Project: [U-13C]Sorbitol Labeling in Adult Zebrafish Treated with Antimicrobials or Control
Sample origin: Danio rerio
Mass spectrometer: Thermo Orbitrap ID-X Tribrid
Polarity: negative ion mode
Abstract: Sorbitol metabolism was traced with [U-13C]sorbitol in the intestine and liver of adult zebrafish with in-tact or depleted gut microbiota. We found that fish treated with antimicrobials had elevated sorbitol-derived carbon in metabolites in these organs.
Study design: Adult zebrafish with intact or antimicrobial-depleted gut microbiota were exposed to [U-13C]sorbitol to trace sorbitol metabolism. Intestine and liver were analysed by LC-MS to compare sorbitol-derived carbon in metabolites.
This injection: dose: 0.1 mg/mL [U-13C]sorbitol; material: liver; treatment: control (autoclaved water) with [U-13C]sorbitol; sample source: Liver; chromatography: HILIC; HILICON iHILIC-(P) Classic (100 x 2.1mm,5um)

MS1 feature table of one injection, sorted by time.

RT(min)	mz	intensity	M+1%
1.37	879.595	9.0e3	-
1.37	907.534	8.8e3	67
1.37	750.508	8.8e3	49
1.37	897.550	8.2e3	45
1.37	832.607	8.2e3	-
1.37	740.523	8.0e3	39
1.37	848.545	7.1e3	54
1.37	792.577	7.1e3	46
1.37	861.549	6.6e3	-
1.37	905.518	5.8e3	50
1.37	207.139	4.6e3	-
1.37	98.172	4.0e3	-
1.37	877.579	3.6e3	-
1.37	375.179	3.4e3	-
1.37	877.487	3.3e3	-
1.37	903.503	3.1e3	64
1.37	98.171	3.1e3	-
1.37	236.105	8.9e4	10
1.37	855.503	4.0e4	53
1.37	857.518	3.7e4	53
1.37	73.295	7.5e3	-
1.37	73.294	5.4e3	-
1.37	241.181	3.9e3	-
1.37	389.164	3.6e3	-
1.37	780.483	3.3e3	-
1.37	255.197	3.1e3	-
1.38	221.155	5.7e4	13
1.38	220.147	2.2e4	15
1.38	329.152	1.4e4	25
1.38	744.555	8.0e3	-
1.38	318.229	7.1e3	-
1.38	587.360	6.7e3	39
1.38	714.508	6.5e3	62
1.38	173.424	6.2e3	-
1.38	271.227	4.3e3	-
1.38	323.171	3.8e3	-
1.39	286.202	1.8e4	20
1.39	227.165	6.0e3	-
1.39	357.175	5.1e3	-
1.39	300.127	4.0e3	-
